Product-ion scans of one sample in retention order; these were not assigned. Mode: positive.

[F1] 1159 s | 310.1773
strong (>30%): 310.178
medium (5-30%): 105.087 107.042 108.081 132.082
weak (<5%): 91.050 93.096 106.973 115.054 115.925 118.062 270.314 275.061 275.192 277.143 278.140 290.247 291.127 294.219

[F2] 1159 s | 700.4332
strong (>30%): 105.068 267.059 297.067 365.261 373.094 683.391 685.480 700.429
medium (5-30%): 146.058 265.143 269.159 270.024 302.185 307.097 308.053 351.077 377.284 385.212 393.103 400.058 406.117 411.051 417.324 419.119 456.145 639.378 683.179 698.419

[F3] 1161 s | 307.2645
strong (>30%): 91.050 95.083 96.054 105.069 106.065 107.060 109.074 115.075 117.055 121.088 122.072 123.072 131.043 256.178 258.113 259.109 271.068 273.173 277.084 289.209 291.051 305.295
medium (5-30%): 103.046 110.099 145.973 146.058 271.725 287.211

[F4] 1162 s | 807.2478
strong (>30%): 125.087 277.229 297.081 323.210 363.274 365.258 366.260 385.091 387.214 394.298 405.268 411.083 414.148 421.458 437.182 443.282 457.131 464.161 493.142 494.165 495.166 509.356 538.136 560.155 674.098 699.215 750.552 791.171

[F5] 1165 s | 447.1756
strong (>30%): 91.046 93.066 103.058 107.112 121.070 283.056 295.226 297.694 319.098 321.263 330.091 351.279 363.079 369.246 375.086 395.284 411.271 413.291 429.315 447.172
medium (5-30%): 145.063 291.111 329.141 343.087 390.277 414.317 428.319 445.272

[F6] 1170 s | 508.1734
strong (>30%): 508.174
medium (5-30%): 173.058 423.119 441.133 475.148 493.162
weak (<5%): 106.061 145.061 201.057 264.101 265.111 266.116 269.112 288.110 289.109 290.108 292.100 293.108 308.137 311.129 380.119 405.121 433.142 435.123 449.147 451.145 466.160 469.163

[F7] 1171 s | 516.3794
strong (>30%): 380.329 516.383
medium (5-30%): 98.093 381.331
weak (<5%): 105.067 108.063 364.286 365.295 382.337

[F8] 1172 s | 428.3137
strong (>30%): 105.071 107.082 119.080 355.262 370.096 382.106 411.236 412.285 426.287 428.313
medium (5-30%): 121.056 122.061 130.062 141.109 272.158 282.150 285.218 289.075 311.048 322.324 339.256 340.016 340.118 357.248 392.321 407.111 410.269 411.130

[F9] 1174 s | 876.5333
strong (>30%): 105.071 134.087 265.178 275.265 281.091 294.077 309.090 319.064 360.154 361.138 366.104 382.116 385.069 395.066 417.109 432.041 433.160 464.142 467.146 475.141 477.144 479.265 504.106 528.090 662.308 816.831 860.507 861.486

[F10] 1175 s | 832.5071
strong (>30%): 105.064 121.059 293.082 421.296 433.161 816.498 832.508
medium (5-30%): 106.081 107.061 134.089 269.158 319.054 333.100 353.227 405.246 414.266 419.241 422.317 425.241 434.175 440.149 490.204 520.301 533.168 599.162 721.101 815.513 816.834

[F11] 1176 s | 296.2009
strong (>30%): 144.077 296.199
medium (5-30%): 115.049 117.064 118.065 143.076 172.075
weak (<5%): 103.044 104.041 105.069 116.051 119.073 126.036 128.054 129.088 130.068 135.951 142.079 145.086 155.096 157.047 173.075 174.074 254.098 263.234 265.068 279.257 281.189

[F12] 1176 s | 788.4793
strong (>30%): 105.069 788.480
medium (5-30%): 103.049 121.059 293.074 313.183 360.134 377.232 378.230 379.219 381.253 382.160 405.255 406.263 433.151 771.465 772.452 773.443
weak (<5%): 133.081 285.083 296.192 359.209 424.455 427.242 431.095 447.244 613.185 646.032

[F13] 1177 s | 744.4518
strong (>30%): 727.420 744.446
medium (5-30%): 105.067 121.065 293.078 405.254 406.260 433.158 728.430 742.213
weak (<5%): 106.072 122.071 131.082 324.083 327.207 331.326 333.100 360.125 377.234 403.224 413.103 414.099 434.165 446.267 623.362 711.229 729.437 741.194

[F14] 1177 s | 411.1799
strong (>30%): 253.083 271.095
medium (5-30%): 103.050 173.061 272.091 356.121 356.266 357.276 374.289 393.161 394.165 395.292
weak (<5%): 117.064 135.074 138.081 145.067 155.117 172.975 229.078 312.106 343.234 360.293 363.113 367.308 375.162 393.324 395.119 409.251

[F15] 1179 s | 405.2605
strong (>30%): 405.262
medium (5-30%): 355.262
weak (<5%): 95.086 97.032 103.051 107.097 119.093 270.083 284.209 288.082 288.261 303.140 304.233 307.138 313.170 317.230 321.195 325.286 335.072 337.253 344.245 353.249 357.249 371.240 373.276 386.137 387.335 403.302

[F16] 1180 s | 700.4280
strong (>30%): 105.069 683.394 698.513 700.430
medium (5-30%): 103.049 121.065 269.145 270.160 279.137 297.058 322.071 353.218 360.142 382.108 401.224 405.253 406.091 413.254 429.247 525.132 579.326 684.396 685.414 697.519
weak (<5%): 298.679 684.182 685.208 698.217

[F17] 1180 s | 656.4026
strong (>30%): 105.069 639.366 656.396
medium (5-30%): 106.067 121.068 133.084 269.152 295.166 297.068 309.199 313.186 372.101 385.217 406.270 407.294 464.273 510.176 535.298 595.362 619.165 636.188 640.368 641.356 642.394 653.224 654.216 654.356
weak (<5%): 270.150

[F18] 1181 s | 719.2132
strong (>30%): 423.143
medium (5-30%): 107.046 279.061 285.076 297.076 317.102 391.112 405.254 424.145 437.227 501.146 503.305 581.143 595.151 613.166 614.164 719.206
weak (<5%): 286.082 298.082 371.102 392.122 406.269 433.172 596.173 701.195 716.511 717.193 717.523

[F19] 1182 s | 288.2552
strong (>30%): 106.084
medium (5-30%): 95.088 105.060 107.087 270.240 271.255 288.253
weak (<5%): 99.026 126.047 273.119

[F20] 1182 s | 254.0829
strong (>30%): 254.082
medium (5-30%): 106.069 115.960 121.032 129.062 152.064
weak (<5%): 102.038 107.022 108.046 109.090 112.071 115.048 117.952 119.015 121.104 128.061 134.049 139.051 141.061 153.083 154.076 155.069 168.056 169.056 171.044 192.077 232.082 252.074

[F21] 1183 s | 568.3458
strong (>30%): 105.068 269.158 447.258 551.327 568.346
medium (5-30%): 103.048 106.065 119.081 121.068 145.058 279.178 283.189 297.073 309.217 313.181 359.213 366.148 429.320 448.255 515.418 516.338 519.157 534.111 549.071 552.383 553.290 553.413 566.191

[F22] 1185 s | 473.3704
strong (>30%): 437.349 438.352
medium (5-30%): 107.084 339.265
weak (<5%): 99.090 327.242 329.252 439.360 455.354

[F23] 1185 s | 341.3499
strong (>30%): 296.291 341.349
medium (5-30%): 297.300 306.243
weak (<5%): 136.068 286.080 322.300 339.239

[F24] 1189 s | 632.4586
strong (>30%): 105.062 297.069 325.120 549.262 585.187 615.412 630.263 632.455
medium (5-30%): 279.102 285.068 307.067 318.068 347.186 360.116 372.127 373.106 398.248 542.388 557.314 571.180 583.195 584.134 591.224 600.236 612.175 615.207 617.177 617.455

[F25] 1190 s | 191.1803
strong (>30%): 91.052 105.067 119.053
medium (5-30%): 92.055 93.085 107.080 116.129 135.112 144.951

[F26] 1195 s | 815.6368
strong (>30%): 369.314 370.319 387.321 388.327
medium (5-30%): 266.128 351.309 352.309 357.277 358.274 371.319 389.328 405.333 406.333 424.320 425.220
weak (<5%): 269.217 322.148 423.323

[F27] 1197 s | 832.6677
strong (>30%): 369.316 370.323 387.323 388.330 440.374 441.376
medium (5-30%): 280.136 307.053 322.151 351.300 352.304 371.318 389.345 405.337 406.340 441.083 442.092 442.380 815.629 816.647
weak (<5%): 113.101 135.112 300.236 319.065 411.115 415.122 445.330 817.646

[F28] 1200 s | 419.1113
strong (>30%): 401.099
medium (5-30%): 105.063 107.066 119.089 123.040 135.044 173.052 267.063 279.052 285.078 297.077 298.079 302.100 303.110 355.121 383.092 383.288 402.100 403.087 407.111 417.290 419.110
weak (<5%): 321.320 332.100 345.274 347.255 384.341 417.387

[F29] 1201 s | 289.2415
strong (>30%): 92.058 93.069 95.074 105.070 106.058 107.081 109.095 119.097 120.084 122.111 144.076 150.065 256.195
medium (5-30%): 90.944 108.938 112.839 114.990 121.071 175.143 271.202
weak (<5%): 64.015

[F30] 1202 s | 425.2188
strong (>30%): 280.145
medium (5-30%): 91.049 95.079 133.086 262.132 266.125 267.071 281.140 282.167 294.205 308.136 322.120 326.153 353.260 355.261 369.227 423.275
weak (<5%): 247.109 287.231 292.066 329.196 342.846 351.383 361.126 362.253 384.238 391.081 409.314

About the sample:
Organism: Bacteria (unidentified marine isolate)
MS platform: micrOTOF-Q II
Study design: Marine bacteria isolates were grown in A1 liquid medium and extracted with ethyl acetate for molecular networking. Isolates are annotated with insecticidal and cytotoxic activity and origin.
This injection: material: bacterial culture extract; insecticidal activity class: B; method: C18 reverse phase, ESI positive, micrOTOF-Q II; medium: A1 liquid medium; extract: ethyl acetate
Study: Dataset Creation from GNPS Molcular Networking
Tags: Marine, Bacteria
